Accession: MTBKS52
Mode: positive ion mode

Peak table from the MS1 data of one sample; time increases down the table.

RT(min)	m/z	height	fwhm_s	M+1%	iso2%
17.34	566.888	2.8e1	4	-	-
17.34	607.597	5.3e1	8	-	-
17.34	575.412	2.4e1	6	-	-
17.34	717.697	1.9e1	5	-	-
17.34	124.088	1.4e1	4	-	-
17.35	560.509	4.1e1	6	-	-
17.35	639.651	3.3e1	10	-	-
17.35	625.640	3.2e1	7	-	-
17.35	766.730	1.9e1	7	-	-
17.35	877.818	1.2e1	5	-	-
17.35	812.802	1.2e1	4	-	-
17.36	696.658	3.3e1	6	-	-
17.36	613.532	2.7e1	6	-	-
17.36	217.106	2.4e1	12	-	-
17.36	518.465	2.1e1	3	-	-
17.36	112.087	1.9e1	9	-	-
17.36	315.182	1.2e1	5	-	-
17.36	945.834	1.1e1	7	-	-
17.37	469.929	4.6e1	5	-	-
17.37	391.284	1.5e1	4	-	-
17.37	691.160	1.4e1	4	-	-
17.38	595.602	5.0e1	9	-	-
17.38	651.654	4.4e1	20	-	-
17.38	637.643	4.1e1	6	-	-
17.38	628.573	4.1e1	5	-	-
17.38	617.571	4.1e1	8	-	-
17.38	603.557	4.1e1	8	-	-
17.38	700.656	3.7e1	8	-	-
17.38	575.529	3.6e1	11	-	-
17.38	520.476	3.0e1	4	-	-
17.38	539.535	2.8e1	11	-	-
17.38	481.449	1.1e1	6	-	-
17.39	574.534	4.9e1	6	-	-
17.39	692.686	4.8e1	5	-	-
17.39	399.311	4.7e1	10	-	-
17.39	551.529	3.7e1	3	-	-
17.39	546.502	3.3e1	9	-	-
17.39	587.515	2.8e1	3	-	-
17.39	573.507	2.6e1	17	-	-
17.39	528.539	2.2e1	5	-	-
17.39	533.470	2.0e1	6	-	-
17.39	707.721	2.0e1	6	-	-
17.39	708.524	1.7e1	4	-	-
17.39	684.201	5.1e1	8	-	-
17.39	685.205	4.3e1	7	-	-
17.39	708.724	3.2e1	4	-	-
17.39	537.505	2.7e1	5	-	-
17.40	129.989	5.3e1	65	-	-
17.40	581.578	5.3e1	16	-	-
17.40	508.485	3.3e1	7	-	-
17.40	643.584	3.2e1	4	-	-
17.40	506.462	2.5e1	12	-	-
17.40	712.223	1.8e1	3	-	-
17.40	702.868	1.7e1	4	-	-
17.40	495.471	1.4e1	5	-	-
17.41	658.624	5.2e1	17	-	-
17.41	692.705	5.2e1	7	-	-
17.41	524.512	5.0e1	6	52	-
17.41	698.215	5.0e1	8	-	-
17.41	455.310	3.9e1	18	-	-
17.41	686.650	3.9e1	10	-	-
17.41	215.125	3.9e1	22	-	-
17.41	612.637	3.4e1	5	-	-
17.41	700.215	3.3e1	7	-	-
17.41	754.719	2.5e1	3	-	-
17.41	634.887	2.2e1	5	-	-
17.41	365.888	2.1e1	8	-	-
17.41	500.513	1.9e1	9	-	-
17.41	509.476	1.9e1	7	-	-
17.42	684.648	3.6e1	8	-	-
17.42	694.717	3.1e1	15	-	-
17.42	498.910	2.9e1	7	-	-
17.42	549.513	2.9e1	6	-	-
17.42	518.467	2.7e1	13	-	-
17.42	655.584	2.4e1	5	-	-
17.42	744.742	2.3e1	4	-	-
17.42	513.519	1.9e1	8	-	-
17.43	540.549	4.9e1	7	-	-
17.43	413.274	4.8e1	5	-	-
17.43	565.536	4.6e1	5	-	-
17.43	566.880	3.8e1	12	-	-
17.43	700.662	3.6e1	4	-	-
17.43	615.553	3.5e1	7	-	-
17.43	504.446	1.9e1	4	-	-
17.43	719.718	1.8e1	4	-	-
17.43	906.822	1.6e1	5	-	-
17.44	591.560	5.0e1	4	-	-
17.44	628.581	4.7e1	13	-	-
17.44	1021.637	4.5e1	3	-	-
17.44	553.539	4.2e1	7	-	-
17.44	663.662	4.0e1	5	-	-
17.44	614.562	3.9e1	15	-	-
17.44	665.667	3.5e1	4	-	-
17.44	522.499	3.3e1	10	-	-
17.44	532.472	2.7e1	3	-	-
17.44	637.411	2.5e1	4	-	-
17.44	433.327	1.9e1	5	-	-
17.44	420.328	1.6e1	5	-	-
17.45	531.396	3.4e1	4	-	-
17.45	613.546	3.2e1	15	-	-
17.45	419.321	3.0e1	4	-	-
17.45	482.463	2.1e1	9	-	-
17.45	509.484	2.1e1	4	-	-
17.45	723.760	1.2e1	5	-	-
17.45	401.937	4.1e1	16	-	-
17.45	535.503	3.3e1	9	-	-
17.45	677.671	3.3e1	8	-	-
17.45	629.574	3.1e1	19	-	-
17.45	537.518	2.7e1	7	-	-
17.45	634.872	2.7e1	9	-	-
17.45	625.651	2.6e1	6	-	-
17.45	506.469	2.4e1	6	-	-
17.45	492.453	2.2e1	7	-	-
17.45	436.375	1.1e1	7	-	-
17.46	595.600	4.7e1	6	-	-
17.46	601.539	3.3e1	6	-	-
17.46	583.597	3.2e1	12	-	-
17.46	597.624	2.9e1	4	-	-
17.46	496.484	2.5e1	9	-	-
17.46	700.221	1.8e1	5	-	-
17.47	560.516	4.8e1	16	-	-
17.47	589.537	4.0e1	11	-	-
17.47	586.537	3.5e1	4	-	-
17.47	572.505	3.5e1	11	-	-
17.47	510.491	3.3e1	3	-	-
17.47	718.705	3.2e1	8	-	-
17.47	714.683	2.7e1	5	-	-
17.47	654.576	2.6e1	7	-	-
17.47	442.296	2.4e1	5	-	-
17.47	521.483	2.2e1	11	-	-
17.47	530.842	1.8e1	4	-	-
17.47	617.437	1.1e1	4	-	-
17.48	421.330	4.1e1	4	-	-
17.48	534.498	4.1e1	8	-	-
17.48	558.504	2.5e1	10	-	-
17.48	569.567	2.3e1	4	-	-
17.48	484.492	1.8e1	3	-	-
17.49	666.683	4.8e1	4	-	-
17.49	647.613	4.4e1	9	-	-
17.49	614.551	4.2e1	10	-	-
17.49	611.634	3.4e1	9	-	-
17.49	586.522	3.4e1	6	-	-
17.49	640.666	3.3e1	5	-	-
17.49	673.630	3.1e1	8	-	-
17.49	498.901	2.9e1	4	-	-
17.49	551.530	2.8e1	3	-	-
17.49	663.466	1.9e1	5	-	-
17.49	427.299	1.8e1	7	-	-
17.50	690.672	5.1e1	7	-	-
17.50	633.606	4.4e1	5	-	-
17.50	563.526	4.4e1	7	-	-
17.50	565.542	4.2e1	8	-	-
17.50	698.656	3.9e1	8	-	-
17.50	546.501	3.4e1	12	-	-
17.50	557.463	1.9e1	6	-	-
17.50	685.211	1.7e1	3	-	-
17.50	526.532	4.7e1	29	-	-
17.50	603.550	4.6e1	15	-	-
17.50	716.693	3.7e1	5	-	-
17.50	547.478	3.3e1	5	-	-
17.50	525.519	2.4e1	6	-	-
17.50	521.474	2.1e1	3	-	-
17.50	817.600	1.6e1	4	-	-
17.50	909.816	1.5e1	3	-	-
17.50	721.745	1.4e1	4	-	-
17.50	468.439	1.2e1	5	-	-
17.51	540.543	4.9e1	20	-	-
17.51	577.548	4.6e1	13	-	-
17.51	524.514	3.9e1	8	-	-
17.51	355.276	2.4e1	4	-	-
17.51	701.672	2.3e1	5	-	-
17.51	571.488	2.3e1	6	-	-
17.51	740.701	2.1e1	5	-	-
17.51	977.759	1.4e1	4	-	-
17.52	588.544	5.0e1	15	-	-
17.52	538.532	5.0e1	8	-	-
17.52	642.588	4.6e1	10	-	-
17.52	637.635	4.4e1	8	-	-
17.52	541.557	2.8e1	4	-	-
17.52	1221.743	1.9e1	7	-	-
17.52	697.670	1.3e1	4	-	-
17.53	623.635	4.7e1	6	-	-
17.53	617.566	3.8e1	6	-	-
17.53	551.524	3.3e1	3	-	-
17.53	561.508	3.0e1	6	-	-
17.53	542.557	2.5e1	4	-	-
17.53	471.333	2.2e1	6	-	-
17.53	527.529	1.8e1	5	-	-
17.54	600.532	4.4e1	5	-	-
17.54	575.516	3.6e1	3	-	-
17.54	570.586	3.0e1	9	-	-
17.54	555.568	3.0e1	9	-	-
17.54	569.579	2.7e1	4	-	-
17.55	652.656	5.2e1	8	-	-
17.55	534.507	3.6e1	4	-	-
17.55	718.726	3.5e1	2	-	-
17.55	587.523	3.1e1	9	-	-
17.55	572.512	3.0e1	4	-	-
17.55	556.572	2.7e1	4	-	-
17.55	421.334	2.7e1	5	-	-
17.55	653.678	2.6e1	5	-	-
17.55	671.614	2.1e1	9	-	-
17.56	609.619	5.3e1	7	-	-
17.56	619.595	4.8e1	16	-	-
17.56	628.571	4.8e1	17	-	-
17.56	595.587	4.3e1	9	-	-
17.56	498.909	3.5e1	4	-	-
17.56	625.647	3.3e1	6	-	-
17.56	730.705	2.6e1	7	-	-
17.56	655.581	1.9e1	7	-	-
17.56	581.582	4.2e1	8	-	-
17.56	605.576	4.2e1	16	-	-
17.56	601.527	4.2e1	6	-	-
17.56	182.189	3.6e1	6	-	-
17.56	631.590	3.3e1	11	-	-
17.56	639.664	3.0e1	3	-	-
17.56	687.645	2.9e1	5	-	-
17.56	102.091	2.0e1	12	-	-
17.56	528.556	1.6e1	3	-	-
17.57	644.608	5.2e1	16	-	-
17.57	623.627	4.5e1	14	-	-
17.57	304.976	3.9e1	4	-	-
17.57	534.495	3.6e1	7	-	-
17.57	597.607	3.2e1	3	-	-
17.57	186.150	2.9e1	3	-	-
17.57	217.107	2.8e1	4	-	-
17.57	714.683	2.4e1	3	-	-
17.57	870.763	2.2e1	11	-	-
17.57	112.087	2.1e1	3	-	-
17.57	124.087	1.6e1	8	-	-
17.57	685.643	1.3e1	4	-	-
17.58	660.642	5.1e1	4	-	-
17.59	802.797	3.0e1	4	-	-
17.59	561.500	2.9e1	10	-	-
17.59	555.560	2.5e1	4	-	-
17.59	780.881	1.5e1	6	-	-
17.60	560.502	3.4e1	5	-	-
17.60	462.851	2.0e1	9	-	-
17.60	509.468	1.6e1	5	-	-
17.61	102.128	3.7e1	32	-	-
17.61	442.299	2.4e1	5	-	-
17.61	773.810	2.4e1	6	-	-
17.61	834.738	1.7e1	5	-	-
17.61	401.933	4.6e1	6	-	-
17.61	598.624	3.1e1	5	-	-
17.61	197.978	2.2e1	15	-	-
17.61	902.732	2.0e1	6	-	-
17.61	257.139	1.7e1	4	-	-
17.62	633.594	4.3e1	4	-	-
17.62	530.834	3.5e1	4	-	-
17.62	215.127	3.5e1	16	-	-
17.62	977.779	2.8e1	12	-	-
17.62	659.622	2.7e1	6	-	-
17.62	447.898	1.9e1	4	-	-
17.62	533.479	1.7e1	6	-	-
17.63	673.891	4.5e1	4	-	-
17.63	663.646	4.2e1	3	-	-
17.63	639.562	2.2e1	6	-	-
17.63	710.660	2.0e1	5	-	-
17.64	524.505	4.2e1	4	-	-
17.65	688.657	5.0e1	4	-	-
17.65	938.765	4.9e1	11	-	-
17.65	666.657	4.8e1	6	-	-
17.65	603.566	3.7e1	5	-	-
17.65	716.692	2.6e1	3	-	-
17.65	1518.714	2.3e1	4	-	-
17.66	945.839	5.1e1	5	-	-
17.66	877.844	4.8e1	6	-	-
17.66	1074.736	4.6e1	9	-	-
17.66	1013.809	3.9e1	6	-	-
17.66	603.549	3.5e1	7	-	-
17.66	672.648	3.2e1	2	-	-
17.66	581.574	3.0e1	3	-	-
17.66	508.488	2.3e1	7	-	-
17.66	1181.734	1.9e1	6	-	-
17.66	227.958	1.5e1	4	-	-
17.67	1006.759	4.7e1	5	-	-
17.67	609.613	4.5e1	9	-	-
17.67	1246.758	4.2e1	6	-	-
17.67	718.712	3.3e1	10	-	-
17.67	1217.771	3.3e1	5	-	-
17.67	839.823	2.9e1	3	-	-
17.67	970.702	1.7e1	7	-	-
17.67	1000.761	1.7e1	5	-	-
17.67	870.770	4.9e1	9	-	-
17.67	1142.728	4.2e1	5	-	-
17.67	1221.731	3.9e1	6	85	-
17.67	750.772	2.6e1	4	-	-
17.67	598.826	2.3e1	10	-	-
17.67	1353.749	2.0e1	5	-	-
17.67	542.561	1.9e1	7	-	-
17.67	1586.668	1.6e1	3	-	-
17.68	1006.744	4.4e1	11	-	-
17.68	1314.743	4.2e1	8	-	-
17.68	589.538	3.4e1	4	-	-
17.68	656.614	3.1e1	4	-	-
17.68	1278.695	2.8e1	9	-	-
17.68	242.926	2.3e1	6	-	-
17.68	1249.726	2.3e1	6	-	-
17.68	431.926	2.1e1	4	-	-
17.69	1210.720	3.7e1	11	-	-
17.69	524.515	3.4e1	3	-	-
17.69	698.647	3.2e1	3	-	-
17.69	645.599	3.2e1	7	-	-
17.69	532.480	2.9e1	16	-	-
17.69	535.491	2.6e1	4	-	-
17.69	1346.687	2.4e1	9	-	-
17.69	446.896	2.2e1	5	-	-
17.69	1113.752	2.1e1	7	-	-
17.70	1178.765	5.1e1	8	-	-
17.70	603.559	3.5e1	4	-	-
17.70	625.638	3.3e1	5	-	-
17.70	702.675	3.2e1	2	-	-
17.70	665.677	2.8e1	8	-	-
17.70	294.937	2.1e1	10	-	-
17.70	712.664	1.9e1	4	-	-
17.70	939.775	1.7e1	4	-	-
17.71	1149.796	3.0e1	4	-	-
17.71	539.530	2.5e1	6	-	-
17.71	215.122	2.5e1	4	-	-
17.71	1489.706	2.0e1	6	-	-
17.71	822.972	1.6e1	5	-	-
17.72	945.827	4.1e1	10	-	-
17.72	1013.822	3.8e1	11	-	-
17.72	595.598	3.7e1	9	-	-
17.72	575.519	3.4e1	6	-	-
17.72	587.515	3.1e1	10	-	-
17.72	572.521	2.5e1	3	-	-
17.72	506.464	2.2e1	6	-	-
17.72	556.571	2.2e1	4	-	-
17.72	730.695	2.1e1	6	-	-
17.72	690.682	5.0e1	18	-	-
17.72	870.787	4.6e1	7	-	-
17.72	663.649	4.4e1	4	-	-
17.72	1221.749	4.2e1	10	-	-
17.72	607.596	3.9e1	5	-	-
17.72	565.539	3.7e1	5	-	-
17.72	661.653	3.5e1	3	-	-
17.72	597.604	3.3e1	6	-	-
17.72	601.525	3.1e1	6	-	-
17.72	512.515	3.0e1	9	-	-
17.72	650.835	1.7e1	6	-	-
17.72	683.624	1.7e1	4	-	-
17.72	788.803	1.6e1	2	-	-
17.73	688.667	4.7e1	5	-	-
17.73	565.551	3.8e1	7	-	-
17.73	600.542	3.5e1	12	-	-
17.73	661.641	3.3e1	7	-	-
17.73	273.166	3.2e1	2	-	-
17.73	570.574	2.9e1	2	-	-
17.73	549.506	2.7e1	9	-	-
17.73	1382.722	2.6e1	6	-	-
17.73	657.594	2.4e1	4	-	-
17.73	719.836	1.6e1	5	-	-
17.74	619.586	4.4e1	8	-	-
17.74	598.621	3.8e1	4	-	-
17.74	633.608	3.3e1	7	-	-
17.74	559.492	2.9e1	8	-	-
17.74	446.886	2.0e1	6	-	-
17.74	523.492	1.9e1	6	-	-
17.74	722.428	1.9e1	5	-	-
17.74	508.935	1.8e1	6	-	-
17.74	484.481	1.5e1	4	-	-
17.75	621.612	4.6e1	9	-	-
17.75	700.667	3.6e1	8	-	-
17.75	524.521	3.4e1	5	-	-
17.75	641.572	3.1e1	4	-	-
17.75	1414.655	2.1e1	3	-	-
17.75	733.720	1.8e1	4	-	-
17.75	786.793	1.8e1	3	-	-
17.75	519.447	1.7e1	7	-	-
17.75	1152.763	1.4e1	6	-	-
17.76	536.520	4.8e1	8	-	-
17.76	644.617	4.7e1	3	-	-
17.76	658.615	4.6e1	5	-	-
17.76	593.580	4.2e1	6	-	-
17.76	822.510	4.1e1	3	-	-
17.76	526.526	4.0e1	5	-	-
17.76	522.501	3.5e1	3	-	-
17.76	647.618	3.2e1	9	-	-
17.76	518.467	2.5e1	5	-	-
17.76	625.525	2.0e1	4	-	-
17.76	780.876	1.7e1	3	-	-
17.76	582.865	1.4e1	3	-	-
17.76	1242.642	1.3e1	3	-	-
17.77	579.546	5.2e1	5	-	-
17.77	588.547	4.8e1	8	-	-
17.77	773.803	2.7e1	4	-	-
17.77	569.576	2.5e1	4	-	-
17.77	567.891	2.4e1	12	-	-
17.77	970.709	2.1e1	4	-	-
17.77	509.473	1.9e1	3	-	-
17.77	507.470	1.7e1	5	-	-
17.77	595.470	1.5e1	5	-	-
17.78	550.534	5.2e1	8	-	-
17.78	588.538	5.1e1	3	-	-
17.78	574.525	5.1e1	12	-	-
17.78	581.578	4.8e1	5	-	-
17.78	706.705	4.1e1	8	-	-
17.78	535.492	3.2e1	3	-	-
